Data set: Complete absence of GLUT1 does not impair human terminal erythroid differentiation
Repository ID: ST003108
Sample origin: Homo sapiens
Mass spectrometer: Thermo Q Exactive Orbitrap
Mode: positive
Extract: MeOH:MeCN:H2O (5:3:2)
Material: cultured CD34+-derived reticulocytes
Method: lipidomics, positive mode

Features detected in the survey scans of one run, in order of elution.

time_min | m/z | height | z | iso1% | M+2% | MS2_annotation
0.31 | 659.0039 | 5.2e5 | - | - | - |
0.31 | 332.8942 | 5.1e5 | - | - | - |
0.31 | 242.9617 | 5.0e5 | - | - | - |
0.31 | 262.9068 | 4.5e5 | - | - | - |
0.31 | 368.9725 | 4.5e5 | - | - | - |
0.31 | 198.8761 | 4.3e5 | - | - | - |
0.31 | 236.9153 | 3.8e5 | - | - | - |
0.31 | 350.9178 | 3.6e5 | - | - | - |
0.31 | 360.8843 | 3.5e5 | - | - | - |
0.31 | 342.8472 | 3.3e5 | - | - | - |
0.31 | 344.9101 | 2.9e5 | - | - | - |
0.31 | 146.0189 | 2.7e5 | - | - | - |
0.31 | 246.9331 | 2.5e5 | - | - | - |
0.33 | 160.9014 | 8.9e5 | - | - | - |
0.33 | 144.9274 | 7.9e5 | - | - | - |
0.33 | 142.9481 | 7.5e5 | - | - | - |
0.33 | 347.1829 | 5.7e5 | - | - | - |
0.33 | 331.2090 | 4.8e5 | - | - | - |
0.33 | 278.8814 | 2.9e5 | - | - | - |
0.33 | 174.8960 | 2.9e5 | - | - | - |
0.33 | 370.8683 | 2.8e5 | - | - | - |
0.33 | 214.8500 | 2.4e5 | - | - | - |
0.33 | 366.0408 | 2.4e5 | - | - | - |
0.33 | 128.9536 | 2.4e5 | - | - | - |
0.33 | 434.9768 | 2.2e5 | - | - | - |
0.35 | 206.0554 | 4.4e5 | - | - | - |
0.35 | 344.0590 | 4.3e5 | - | - | - | C11H15NNaO10+
0.35 | 326.9044 | 4.2e5 | - | - | - |
0.35 | 310.9306 | 4.1e5 | - | - | - |
0.35 | 158.9220 | 3.4e5 | - | - | - |
0.35 | 348.8863 | 3.3e5 | - | - | - |
0.35 | 222.0293 | 2.8e5 | - | - | - |
0.38 | 485.3586 | 1.6e6 | - | - | - | C26H49N2O6+
0.38 | 523.3145 | 1.2e6 | - | - | - |
0.38 | 311.1853 | 1.1e6 | - | - | - |
0.38 | 411.2966 | 9.9e5 | 1 | 23 | - |
0.38 | 333.1671 | 6.5e5 | - | - | - |
0.38 | 288.9484 | 6.4e5 | - | - | - |
0.38 | 349.1412 | 5.9e5 | - | - | - |
0.38 | 243.1830 | 4.1e5 | - | - | - |
0.38 | 507.3404 | 3.0e5 | - | - | - |
0.38 | 362.9850 | 2.9e5 | - | - | - |
0.38 | 371.1230 | 2.8e5 | - | - | - |
0.38 | 529.9863 | 2.6e5 | - | - | - |
0.38 | 304.9224 | 2.4e5 | - | - | - |
0.38 | 355.1494 | 2.3e5 | - | - | - |
0.38 | 360.0327 | 2.2e5 | - | - | - | C11H15KNO10+
0.40 | 184.0735 | 1.1e6 | - | - | - | C5H15NO4P [M]+
0.40 | 508.0033 | 4.9e5 | - | - | - |
0.40 | 295.1906 | 4.8e5 | - | - | - |
0.40 | 379.1517 | 4.3e5 | - | - | - |
0.40 | 217.1429 | 3.9e5 | - | - | - |
0.40 | 428.0368 | 3.2e5 | - | - | - |
0.40 | 206.1519 | 2.8e5 | - | - | - |
0.40 | 322.0773 | 2.7e5 | - | - | - |
0.42 | 615.1798 | 3.4e6 | - | - | - |
0.42 | 355.1283 | 8.7e5 | - | - | - |
0.42 | 339.1546 | 8.7e5 | 1 | 16 | - |
0.42 | 371.1020 | 3.5e5 | - | - | - |
0.42 | 322.9928 | 2.9e5 | - | - | - |
0.44 | 266.9666 | 8.0e5 | - | - | - |
0.44 | 369.0664 | 4.7e5 | - | - | - |
0.44 | 189.0863 | 4.3e5 | - | - | - |
0.44 | 353.0923 | 3.4e5 | - | - | - |
0.44 | 271.0893 | 2.7e5 | - | - | - |
0.44 | 287.0633 | 2.4e5 | - | - | - |
0.44 | 385.0402 | 2.2e5 | - | - | - |
0.55 | 225.1486 | 1.1e6 | - | - | - |
0.55 | 434.7803 | 4.6e5 | 2 | 50 | - |
0.57 | 469.3638 | 2.2e5 | 1 | 27 | - |
0.61 | 599.3900 | 2.1e6 | 1 | 33 | 7 |
0.61 | 366.2638 | 2.5e5 | - | - | - |
0.61 | 868.5525 | 2.5e5 | 1 | 47 | - |
0.63 | 339.1332 | 9.8e6 | 1 | 19 | 6 |
0.63 | 323.1592 | 9.1e6 | 1 | 19 | - |
0.63 | 296.2220 | 8.6e6 | 1 | 18 | 2 |
0.63 | 355.1070 | 3.3e6 | 1 | 18 | - |
0.63 | 317.1513 | 3.1e6 | - | - | - |
0.63 | 421.1362 | 1.5e6 | 1 | 23 | - |
0.63 | 301.1772 | 1.5e6 | 1 | 19 | - |
0.63 | 405.1623 | 1.2e6 | - | - | - |
0.63 | 167.0703 | 6.9e5 | 1 | 8 | - |
0.63 | 437.1103 | 5.7e5 | - | - | - |
0.63 | 503.1394 | 4.4e5 | - | - | - |
0.63 | 487.1655 | 3.0e5 | - | - | - |
0.63 | 227.1277 | 3.0e5 | - | - | - |
0.63 | 149.0597 | 2.5e5 | - | - | - |
0.65 | 384.2928 | 8.0e5 | 1 | 25 | - |
0.72 | 473.2647 | 2.6e5 | 1 | 30 | - |
0.74 | 195.1016 | 2.8e5 | - | - | - |
0.76 | 267.1224 | 1.7e7 | 1 | 15 | 2 |
0.76 | 341.1956 | 7.9e6 | 1 | 19 | 2 |
0.76 | 435.2140 | 6.9e6 | 1 | 24 | 5 |
0.76 | 285.1330 | 5.9e6 | 1 | 15 | 2 | C14H21O6+
0.76 | 414.2846 | 5.8e6 | 1 | 23 | 4 |
0.76 | 397.2582 | 5.1e6 | 1 | 25 | 4 |
0.76 | 323.1850 | 3.8e6 | 1 | 19 | - |
0.76 | 419.2400 | 3.4e6 | 1 | 24 | 3 |
0.76 | 455.3112 | 7.3e5 | 1 | 23 | - | C24H43N2O6+
0.76 | 259.1692 | 6.0e5 | 1 | 18 | - |
0.76 | 594.1601 | 4.5e5 | - | - | - |
0.76 | 379.2476 | 3.6e5 | - | - | - |
0.78 | 165.0510 | 2.9e5 | - | - | - |
0.81 | 343.2953 | 3.0e6 | 1 | 20 | - |
0.81 | 240.2320 | 1.0e6 | - | - | - |
0.81 | 384.7719 | 8.1e5 | 2 | 52 | - |
0.81 | 381.2512 | 4.8e5 | - | - | - |
0.81 | 365.2774 | 3.4e5 | - | - | - | C19H38N2O3 [M+Na]+
0.83 | 768.5363 | 7.3e5 | 1 | 47 | 11 |
0.91 | 467.3482 | 3.1e5 | 1 | 24 | - |
0.94 | 274.2740 | 1.2e6 | 1 | 16 | - |
0.96 | 200.2373 | 2.6e6 | 1 | 14 | - |
1.04 | 181.0285 | 3.7e5 | 1 | 8 | - |
1.07 | 214.2529 | 1.7e7 | 1 | 15 | 1 |
1.07 | 199.9991 | 6.6e5 | 1 | 6 | - |
1.07 | 184.0819 | 5.0e5 | - | - | - |
1.07 | 257.2335 | 2.2e5 | 1 | 15 | - |
1.09 | 158.1652 | 9.0e5 | 1 | 9 | - | C8H20N3+
1.11 | 230.2479 | 1.1e6 | 1 | 15 | - |
1.11 | 223.0636 | 3.9e5 | - | - | - |
1.13 | 304.2998 | 3.7e6 | 1 | 23 | 2 | C21H38N [M]+
1.15 | 244.1394 | 2.5e5 | - | - | - |
1.22 | 319.2843 | 1.0e6 | - | - | - |
1.22 | 336.3107 | 7.7e5 | - | - | - |
1.24 | 460.2938 | 1.1e6 | - | - | - |
1.24 | 424.3631 | 9.2e5 | - | - | - |
1.24 | 378.2403 | 8.5e5 | 1 | 20 | - |
1.24 | 372.3109 | 4.4e5 | - | - | - |
1.24 | 546.2829 | 2.3e5 | 1 | 26 | - |
1.26 | 448.3633 | 4.7e5 | 1 | 24 | - |
1.28 | 371.3269 | 2.6e6 | - | - | - |
1.28 | 268.2634 | 6.6e5 | - | - | - |
1.28 | 149.0234 | 6.0e5 | - | - | - | C8H5O3+
1.28 | 288.2897 | 5.3e5 | 1 | 18 | - | C17H38NO2+
1.28 | 404.3371 | 3.9e5 | - | - | - |
1.28 | 445.3637 | 3.1e5 | - | - | - |
1.28 | 301.1411 | 3.0e5 | 1 | 15 | - |
1.28 | 219.2108 | 2.4e5 | - | - | - |
1.30 | 361.2738 | 3.5e5 | 1 | 22 | - |
1.33 | 337.2737 | 5.2e5 | - | - | - |
1.37 | 882.5682 | 9.3e5 | 1 | 54 | 16 |
1.37 | 754.4847 | 4.0e5 | 1 | 45 | - |
1.37 | 398.3265 | 2.2e5 | 1 | 24 | - |
1.39 | 441.7881 | 7.0e5 | 2 | 55 | - |
1.41 | 228.2686 | 3.5e6 | 1 | 16 | - | C15H34N+
1.41 | 298.3469 | 3.8e5 | 1 | 21 | - |
1.46 | 264.2685 | 1.3e6 | 1 | 19 | 2 |
1.46 | 363.2892 | 3.9e5 | - | - | - |
1.48 | 380.2559 | 5.7e6 | 1 | 20 | 2 | SPBP 18:1;O2, C18H38NO5P [M+H]+
1.48 | 362.2453 | 4.0e5 | 1 | 20 | - |
1.48 | 402.2379 | 3.1e5 | 1 | 20 | - |
1.48 | 448.3419 | 2.4e5 | - | - | - |
1.50 | 332.3311 | 3.6e6 | 1 | 25 | - | C23H42N [M]+
1.52 | 297.0825 | 4.4e5 | - | - | - |
1.52 | 200.0594 | 3.4e5 | - | - | - |
1.52 | 482.3241 | 2.4e5 | - | - | - |
1.52 | 351.3369 | 2.2e5 | - | - | - |
1.54 | 242.2841 | 9.3e6 | 1 | 18 | 1 | C16H36N+
1.54 | 544.3398 | 5.7e5 | 1 | 31 | - |
1.54 | 339.2894 | 5.7e5 | 1 | 23 | - | C21H40O4 [M+H-H2O]+
1.54 | 313.3212 | 3.7e5 | - | - | - |
1.54 | 361.2736 | 2.4e5 | - | - | - |
1.57 | 502.2927 | 2.9e6 | 1 | 28 | - |
1.57 | 520.3399 | 2.8e6 | 1 | 30 | - |
1.59 | 258.2791 | 4.7e6 | 1 | 17 | - |
1.59 | 382.2716 | 1.2e6 | 1 | 20 | 3 |
1.59 | 466.3292 | 6.3e5 | - | - | - | C23H48NO6P [M+H]+
1.61 | 400.3420 | 5.9e6 | 1 | 25 | - | C23H46NO4+
1.61 | 281.2950 | 4.3e6 | 1 | 19 | - |
1.61 | 314.3416 | 3.0e5 | - | - | - |
1.61 | 450.3575 | 2.8e5 | - | - | - |
1.61 | 478.2930 | 2.5e5 | - | - | - |
1.63 | 282.2791 | 6.8e5 | - | - | - |
1.63 | 300.2896 | 3.5e5 | - | - | - |
1.63 | 556.4419 | 2.3e5 | - | - | - |
1.63 | 658.5096 | 2.3e5 | 1 | 33 | - |
1.65 | 328.3209 | 2.0e6 | - | - | - |
1.65 | 512.4158 | 3.0e5 | 1 | 31 | - |
1.65 | 614.4836 | 2.7e5 | 1 | 33 | - |
1.65 | 548.3172 | 2.2e5 | 2 | 51 | - |
1.67 | 546.3554 | 5.5e5 | 1 | 33 | - | LPC 20:3, C28H52NO7P [M+H]+
1.67 | 570.4575 | 3.4e5 | 1 | 33 | - |
1.67 | 468.3897 | 3.3e5 | 1 | 26 | - |
1.67 | 400.3616 | 3.3e5 | - | - | - |
1.67 | 284.3311 | 3.3e5 | - | - | - |
1.67 | 296.2947 | 2.7e5 | - | - | - |
1.67 | 650.4025 | 2.5e5 | - | - | - | C32H61NO10P+
1.70 | 496.3395 | 3.2e7 | 1 | 27 | 5 | C24H51NO7P+
1.70 | 326.3780 | 6.1e6 | 1 | 25 | 3 |
1.70 | 426.3574 | 3.8e6 | 1 | 28 | - | C25H48NO4+
1.70 | 518.3216 | 1.2e6 | - | - | - | LPC 16:0, C24H50NO7P [M+Na]+
1.70 | 466.2928 | 9.6e5 | - | - | - | LPE 17:1, C22H44NO7P [M+H]+
1.70 | 327.3369 | 7.3e5 | - | - | - |
1.70 | 534.2956 | 4.5e5 | - | - | - |
1.70 | 526.4314 | 4.4e5 | 1 | 29 | - |
1.70 | 299.3056 | 2.7e5 | - | - | - |
1.70 | 424.3630 | 2.6e5 | - | - | - |
1.72 | 402.3576 | 1.1e6 | - | - | - |
1.72 | 414.3577 | 9.6e5 | 1 | 26 | - | CAR 17:0, C24H47NO4 [M+H]+
1.72 | 594.3763 | 9.5e5 | - | - | - |
